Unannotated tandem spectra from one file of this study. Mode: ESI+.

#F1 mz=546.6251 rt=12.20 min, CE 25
[130.065,12]
[176.071,100]
[177.074,8]
[195.045,25]
[204.050,5]
[276.295,2]
[283.061,25]
[292.050,3]
[328.050,6]
[330.030,9]
[336.951,3]
[346.062,4]
[348.039,9]
[371.078,5]
[372.042,4]
[389.081,3]
[390.051,18]
[391.055,3]
[407.092,9]
[408.062,8]
[483.567,2]
[501.012,2]

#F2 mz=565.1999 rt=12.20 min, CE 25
[74.005,16]
[86.096,96]
[88.039,10]
[112.086,6]
[115.086,8]
[136.075,100]
[137.079,6]
[155.081,18]
[181.060,11]
[183.076,12]
[199.071,26]
[223.020,5]
[227.066,11]
[251.102,12]
[270.192,7]
[303.145,9]
[320.172,12]
[392.668,5]
[443.165,6]
[445.038,28]
[463.048,29]
[534.199,9]

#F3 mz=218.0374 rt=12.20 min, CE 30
[56.965,4]
[73.029,2]
[85.028,9]
[97.028,4]
[98.975,34]
[116.985,16]
[121.028,100]
[122.031,6]
[134.996,5]
[172.974,7]
[190.985,21]
[194.995,3]
[208.995,2]
[213.005,5]

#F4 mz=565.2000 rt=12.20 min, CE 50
[70.064,81]
[74.005,23]
[84.044,30]
[86.096,59]
[88.039,24]
[91.053,13]
[112.086,34]
[115.086,18]
[136.075,88]
[153.065,15]
[155.081,27]
[181.060,39]
[183.076,13]
[199.071,18]
[218.012,13]
[225.170,15]
[236.023,80]
[238.039,13]
[251.102,14]
[254.033,100]
[272.043,11]
[303.145,26]

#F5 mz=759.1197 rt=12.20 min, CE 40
[70.065,4]
[130.065,18]
[205.003,17]
[206.011,100]
[219.991,14]
[222.005,4]
[229.025,4]
[231.991,4]
[232.998,48]
[250.001,8]
[251.009,44]
[261.004,7]
[317.059,11]
[319.074,14]
[363.064,45]
[444.850,4]
[526.004,4]
[597.469,4]
[657.459,4]
[664.058,4]
[723.223,4]
[754.776,4]

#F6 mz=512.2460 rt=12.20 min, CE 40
[114.066,100]

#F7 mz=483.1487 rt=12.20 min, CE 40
[83.968,4]
[84.081,4]
[100.076,4]
[128.010,4]
[136.975,4]
[141.967,3]
[147.086,4]
[148.027,2]
[172.813,4]
[174.166,4]
[178.227,7]
[278.702,3]
[279.054,9]
[292.154,3]
[299.199,4]
[307.115,100]
[366.904,4]
[408.230,4]

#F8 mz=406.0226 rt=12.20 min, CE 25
[130.066,20]
[178.227,4]
[204.011,9]
[232.006,7]
[244.006,7]
[246.022,19]
[248.001,19]
[249.027,3]
[258.022,6]
[272.001,9]
[274.016,4]
[275.996,5]
[286.017,4]
[290.012,100]
[302.012,20]
[304.027,3]
[318.007,16]
[318.078,9]
[330.007,17]
[346.002,5]
[348.018,6]
[360.017,3]

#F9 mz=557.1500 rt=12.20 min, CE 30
[80.066,4]
[100.124,5]
[113.847,3]
[131.978,5]
[170.052,4]
[178.225,7]
[205.086,100]
[237.955,5]
[245.932,5]
[291.080,4]
[329.838,4]
[330.990,5]
[344.082,6]
[374.432,5]
[381.118,8]
[410.208,5]
[490.317,5]
[504.006,4]
[526.031,5]

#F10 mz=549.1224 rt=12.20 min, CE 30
[123.000,2]
[177.055,2]
[373.089,100]

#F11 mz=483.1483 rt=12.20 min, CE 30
[111.044,2]
[114.066,3]
[145.925,2]
[169.134,4]
[225.819,2]
[296.247,3]
[298.950,2]
[307.095,4]
[307.115,100]
[307.164,3]
[334.172,2]
[338.984,2]
[348.423,2]
[351.354,2]
[447.910,2]
[483.148,12]

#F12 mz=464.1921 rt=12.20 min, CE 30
[177.055,5]
[213.091,100]
[288.123,3]
[321.139,3]
[361.060,5]
[441.017,2]

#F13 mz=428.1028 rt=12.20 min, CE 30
[137.060,4]
[138.063,4]
[165.023,11]
[183.033,100]
[191.038,3]
[197.049,2]
[201.044,52]
[209.049,30]
[211.028,4]
[219.055,2]
[227.059,13]
[232.029,3]
[250.039,9]
[251.126,3]
[252.128,7]
[252.161,3]
[253.039,12]
[268.050,4]
[271.049,9]
[340.086,5]

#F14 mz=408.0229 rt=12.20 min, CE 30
[130.066,21]
[176.970,6]
[191.996,10]
[206.012,100]
[207.009,38]
[215.996,7]
[220.027,6]
[232.959,5]
[232.999,27]
[233.070,5]
[234.007,14]
[246.007,8]
[250.001,13]
[250.970,6]
[251.010,20]
[274.001,5]
[292.012,14]
[304.012,12]
[318.057,12]
[320.073,5]
[332.008,7]
[364.063,6]

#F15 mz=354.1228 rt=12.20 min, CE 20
[130.065,1]
[182.118,1]
[308.900,1]
[354.123,100]

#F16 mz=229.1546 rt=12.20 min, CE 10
[206.012,1]
[211.133,1]
[229.155,100]

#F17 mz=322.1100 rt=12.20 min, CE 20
[183.078,3]
[205.091,5]
[234.094,100]

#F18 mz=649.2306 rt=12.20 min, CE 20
[103.039,4]
[453.192,32]
[473.198,100]
[491.161,31]
[533.172,4]
[649.230,61]

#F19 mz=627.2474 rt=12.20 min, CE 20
[451.215,100]
[627.247,35]

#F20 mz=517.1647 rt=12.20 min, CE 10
[472.106,2]
[517.165,100]

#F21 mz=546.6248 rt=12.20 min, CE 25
[130.065,15]
[176.071,100]
[177.074,7]
[195.044,32]
[204.050,8]
[283.061,21]
[286.040,3]
[292.050,3]
[302.035,4]
[310.040,2]
[328.050,6]
[330.029,14]
[348.040,3]
[370.098,2]
[370.130,3]
[371.077,11]
[372.040,4]
[389.082,8]
[390.050,19]
[407.093,2]
[408.062,4]

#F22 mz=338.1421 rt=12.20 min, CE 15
[258.185,8]
[338.142,100]

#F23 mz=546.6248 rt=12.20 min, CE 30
[130.065,25]
[176.071,100]
[177.074,9]
[195.044,45]
[204.050,11]
[250.039,2]
[274.039,4]
[283.061,5]
[286.039,6]
[292.050,3]
[302.035,7]
[310.039,2]
[328.050,10]
[330.029,20]
[331.033,3]
[348.040,2]
[372.041,3]
[389.082,9]
[390.051,11]
[407.092,3]
[408.062,3]

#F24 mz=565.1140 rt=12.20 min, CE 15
[274.039,4]
[286.039,7]
[292.050,5]
[302.034,9]
[330.029,56]
[348.039,10]
[372.039,2]
[389.082,93]
[390.050,100]
[407.092,37]
[408.061,8]

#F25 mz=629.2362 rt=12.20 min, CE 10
[453.208,2]
[629.237,100]

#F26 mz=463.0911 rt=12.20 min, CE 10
[287.059,100]
[463.091,47]

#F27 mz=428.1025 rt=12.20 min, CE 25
[165.023,17]
[183.033,100]
[191.038,3]
[201.044,45]
[206.049,3]
[209.049,41]
[211.028,3]
[227.060,17]
[232.029,3]
[250.039,8]
[251.126,3]
[252.129,6]
[253.039,27]
[258.044,2]
[271.012,2]
[271.049,33]
[276.055,5]
[278.071,5]
[289.060,5]
[340.086,9]
[366.104,3]
[428.102,10]

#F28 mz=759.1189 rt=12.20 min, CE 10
[407.054,100]
[408.023,8]
[425.065,6]
[583.087,4]

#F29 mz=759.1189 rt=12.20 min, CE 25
[198.053,2]
[206.011,13]
[232.999,12]
[251.009,13]
[292.012,4]
[363.064,100]
[407.054,94]
[408.023,7]
[425.066,4]

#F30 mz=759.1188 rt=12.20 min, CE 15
[363.064,3]
[407.054,100]
[408.023,10]
[425.065,4]

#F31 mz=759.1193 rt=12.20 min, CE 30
[206.011,19]
[232.999,19]
[250.001,3]
[251.009,21]
[292.012,4]
[319.074,6]
[363.064,100]
[407.054,20]

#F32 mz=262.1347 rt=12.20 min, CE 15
[238.872,1]
[239.022,1]
[239.059,2]
[244.097,1]
[257.069,1]
[262.134,100]

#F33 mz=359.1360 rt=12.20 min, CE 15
[153.079,3]
[165.066,1]
[183.066,2]
[183.099,17]
[199.022,1]
[284.103,1]
[343.998,3]
[359.135,100]

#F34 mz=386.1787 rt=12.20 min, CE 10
[210.146,2]
[386.179,100]

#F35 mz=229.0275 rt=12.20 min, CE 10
[188.001,3]
[188.039,3]
[201.010,8]
[206.012,73]
[206.049,4]
[218.063,2]
[224.022,2]
[229.028,100]

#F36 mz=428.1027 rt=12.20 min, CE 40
[130.065,4]
[158.997,3]
[165.023,13]
[183.033,100]
[201.044,50]
[206.049,3]
[209.049,17]
[211.028,4]
[219.055,2]
[227.060,6]
[232.028,2]
[250.039,5]
[250.076,2]

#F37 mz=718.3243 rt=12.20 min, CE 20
[114.066,100]

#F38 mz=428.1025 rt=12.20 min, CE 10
[176.071,1]
[183.033,1]
[209.049,2]
[253.039,5]
[258.044,1]
[271.049,10]
[276.054,2]
[289.060,1]
[294.065,1]
[302.034,2]
[340.086,2]
[366.102,1]
[428.102,100]

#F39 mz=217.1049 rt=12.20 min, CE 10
[217.105,100]

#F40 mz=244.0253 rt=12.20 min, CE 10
[164.069,100]
[170.043,3]
[244.025,33]

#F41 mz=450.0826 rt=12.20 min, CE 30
[173.060,8]
[183.081,91]
[184.084,82]
[185.087,35]
[187.003,54]
[199.076,37]
[205.014,35]
[214.998,35]
[232.029,16]
[233.009,52]
[250.039,47]
[260.023,15]
[268.049,16]
[274.039,37]
[274.107,14]
[274.145,13]
[275.020,8]
[286.039,10]
[292.048,46]
[293.010,21]
[302.034,100]
[330.029,32]

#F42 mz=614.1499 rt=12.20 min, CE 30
[204.007,6]
[219.030,8]
[222.017,6]
[248.033,20]
[262.012,13]
[263.057,35]
[292.059,8]
[293.067,6]
[306.039,18]
[307.046,4]
[320.055,16]
[336.086,22]
[337.094,9]
[350.065,79]
[351.069,6]
[351.110,6]
[381.121,16]
[395.099,21]
[395.133,4]
[408.107,27]
[438.119,13]
[439.125,100]

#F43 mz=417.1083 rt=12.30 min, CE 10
[53.893,1]
[54.948,2]
[117.938,2]
[121.060,1]
[165.817,2]
[178.228,6]
[216.752,1]
[259.086,5]
[288.995,2]
[301.096,3]
[357.086,6]
[376.000,2]
[376.071,4]
[384.370,2]
[394.011,2]
[394.079,5]
[400.195,2]
[417.108,100]

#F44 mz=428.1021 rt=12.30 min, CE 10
[150.955,4]
[199.949,4]
[253.039,6]
[271.049,9]
[285.722,4]
[302.036,5]
[353.913,4]
[413.695,4]
[420.092,4]
[428.102,100]

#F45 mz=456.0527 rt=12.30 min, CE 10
[60.918,3]
[61.955,4]
[199.947,3]
[244.949,4]
[272.739,3]
[281.036,10]
[291.225,4]
[306.213,3]
[336.948,4]
[340.042,11]
[352.863,3]
[353.683,4]
[385.468,4]
[446.823,4]
[456.053,100]

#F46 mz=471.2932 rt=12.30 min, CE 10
[72.030,3]
[160.829,3]
[265.300,3]
[295.202,11]
[393.404,3]
[427.185,4]
[431.122,5]
[471.293,100]

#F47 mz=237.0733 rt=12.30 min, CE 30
[55.933,51]
[56.964,34]
[72.960,19]
[90.971,28]
[111.005,98]
[114.971,44]
[149.057,39]
[166.003,55]
[166.987,27]
[169.932,75]
[176.971,38]
[177.967,27]
[194.982,41]
[195.977,22]
[203.938,20]
[208.014,25]
[213.043,29]
[213.923,37]
[213.992,26]
[229.038,18]
[231.054,18]
[237.073,100]

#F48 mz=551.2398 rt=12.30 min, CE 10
[95.123,1]
[95.893,1]
[109.944,2]
[111.044,2]
[144.061,2]
[178.226,4]
[208.094,2]
[271.765,1]
[271.783,2]
[321.046,1]
[350.719,2]
[350.743,1]
[422.034,2]
[423.169,3]
[423.668,2]
[432.143,2]
[443.003,2]
[468.892,1]
[507.249,2]
[529.312,1]
[545.314,1]
[551.239,100]

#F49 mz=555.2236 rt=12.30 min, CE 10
[65.973,2]
[111.856,2]
[152.115,3]
[177.921,3]
[228.829,2]
[258.005,3]
[310.126,3]
[420.374,3]
[475.261,3]
[477.928,3]
[509.009,3]
[537.213,11]
[555.224,100]

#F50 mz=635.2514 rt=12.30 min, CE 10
[59.902,2]
[61.987,3]
[84.070,3]
[94.091,3]
[107.995,2]
[117.978,1]
[138.082,2]
[236.895,2]
[253.297,3]
[345.796,3]
[432.000,3]
[548.161,3]
[584.074,2]
[635.250,100]

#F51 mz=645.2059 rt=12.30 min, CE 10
[164.913,1]
[167.158,3]
[173.863,3]
[223.768,2]
[224.920,2]
[239.129,3]
[256.936,3]
[287.970,2]
[335.402,2]
[438.668,3]
[451.313,2]
[453.058,2]
[469.172,13]
[532.746,2]
[569.862,3]
[627.193,3]
[645.206,100]

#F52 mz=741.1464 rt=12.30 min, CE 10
[80.888,4]
[154.939,4]
[176.071,7]
[250.909,4]
[301.308,5]
[302.034,5]
[327.293,5]
[329.297,4]
[359.297,4]
[374.084,4]
[389.082,34]
[390.050,100]
[390.077,4]
[400.464,5]
[407.092,16]
[408.061,6]
[410.367,4]
[477.584,4]
[493.559,5]
[496.942,4]
[565.113,43]
[566.081,8]

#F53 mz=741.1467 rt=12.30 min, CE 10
[76.960,4]
[87.023,4]
[97.958,4]
[146.044,4]
[176.070,5]
[230.791,5]
[292.967,4]
[344.973,4]
[389.081,33]
[390.050,100]
[406.291,4]
[407.092,18]
[408.061,6]
[424.330,5]
[477.582,11]
[565.115,38]
[566.081,4]
[627.037,4]

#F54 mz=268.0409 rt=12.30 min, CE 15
[73.892,3]
[87.044,2]
[93.033,3]
[133.102,3]
[135.863,2]
[136.061,3]
[147.977,3]
[171.912,3]
[180.102,8]
[207.144,3]
[208.097,3]
[222.035,4]
[222.112,4]
[226.019,18]
[226.108,5]
[226.268,3]
[226.875,5]
[227.054,4]
[240.046,100]
[244.886,31]
[250.144,7]
[268.041,31]

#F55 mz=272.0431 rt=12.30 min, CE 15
[62.060,21]
[174.990,11]
[188.071,5]
[189.006,7]
[194.097,5]
[206.011,6]
[208.007,11]
[208.131,5]
[220.906,9]
[230.890,13]
[231.023,31]
[231.054,12]
[244.005,19]
[248.883,8]
[248.901,46]
[249.027,100]
[249.065,7]
[254.198,7]
[255.232,5]
[266.913,5]
[267.038,18]
[272.042,26]

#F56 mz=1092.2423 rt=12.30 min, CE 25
[168.033,7]
[178.227,11]
[186.198,7]
[198.053,13]
[204.237,7]
[286.040,12]
[288.018,7]
[292.049,17]
[302.034,14]
[328.050,8]
[330.029,66]
[348.040,16]
[372.040,6]
[389.082,100]
[390.051,37]
[407.092,50]
[485.471,7]
[634.740,7]
[639.565,7]
[940.354,6]
[972.333,7]
[1020.258,8]

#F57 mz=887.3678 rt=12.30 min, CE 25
[51.932,2]
[101.066,3]
[166.009,3]
[207.102,3]
[217.889,3]
[258.186,100]
[266.118,3]
[306.712,3]
[357.292,4]
[434.219,4]
[452.197,4]
[558.401,4]
[596.272,81]
[651.739,4]
[877.894,4]

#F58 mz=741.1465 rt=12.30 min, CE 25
[176.071,13]
[188.913,4]
[198.052,5]
[260.024,3]
[274.039,6]
[286.040,8]
[292.050,7]
[293.028,4]
[302.034,32]
[302.052,9]
[328.050,6]
[330.029,59]
[330.999,3]
[335.916,4]
[348.040,12]
[389.082,100]
[389.111,4]
[390.050,70]
[407.092,45]
[408.060,7]
[524.144,3]
[642.527,4]

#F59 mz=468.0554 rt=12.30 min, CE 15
[117.085,18]
[248.033,23]
[291.208,5]
[292.011,12]
[292.024,11]
[292.119,4]
[292.155,6]
[292.992,38]
[304.012,9]
[311.002,6]
[316.013,4]
[320.006,5]
[332.006,4]
[350.019,3]
[362.017,4]
[390.013,3]
[408.023,100]
[409.022,16]
[424.109,5]
[426.034,7]
[427.035,4]
[468.060,6]

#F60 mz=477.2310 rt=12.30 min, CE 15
[50.950,1]
[51.005,1]
[103.972,1]
[120.150,1]
[140.983,1]
[154.839,1]
[169.865,2]
[180.185,1]
[191.178,1]
[239.873,1]
[248.061,1]
[290.913,1]
[301.154,2]
[344.206,1]
[361.085,1]
[385.452,1]
[399.700,1]
[409.449,1]
[417.019,1]
[447.014,1]
[459.560,1]
[477.230,100]

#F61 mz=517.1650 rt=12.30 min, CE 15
[62.066,2]
[63.072,1]
[100.904,1]
[122.879,2]
[165.078,3]
[176.903,2]
[180.928,2]
[192.094,1]
[241.084,2]
[242.781,3]
[272.813,1]
[304.006,2]
[323.096,5]
[326.168,2]
[341.055,9]
[472.107,14]
[484.076,3]
[517.166,100]

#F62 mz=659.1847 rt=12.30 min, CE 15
[483.152,100]
[659.184,6]

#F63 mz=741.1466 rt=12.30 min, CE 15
[130.065,2]
[176.071,10]
[178.226,3]
[216.786,3]
[232.174,3]
[286.040,3]
[302.034,15]
[302.051,5]
[330.029,17]
[348.040,3]
[362.368,3]
[372.039,4]
[374.086,3]
[389.082,52]
[390.021,4]
[390.050,100]
[407.092,25]
[408.060,9]
[437.920,2]
[526.974,3]
[538.552,2]
[565.114,7]

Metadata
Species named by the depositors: Homo sapiens
Data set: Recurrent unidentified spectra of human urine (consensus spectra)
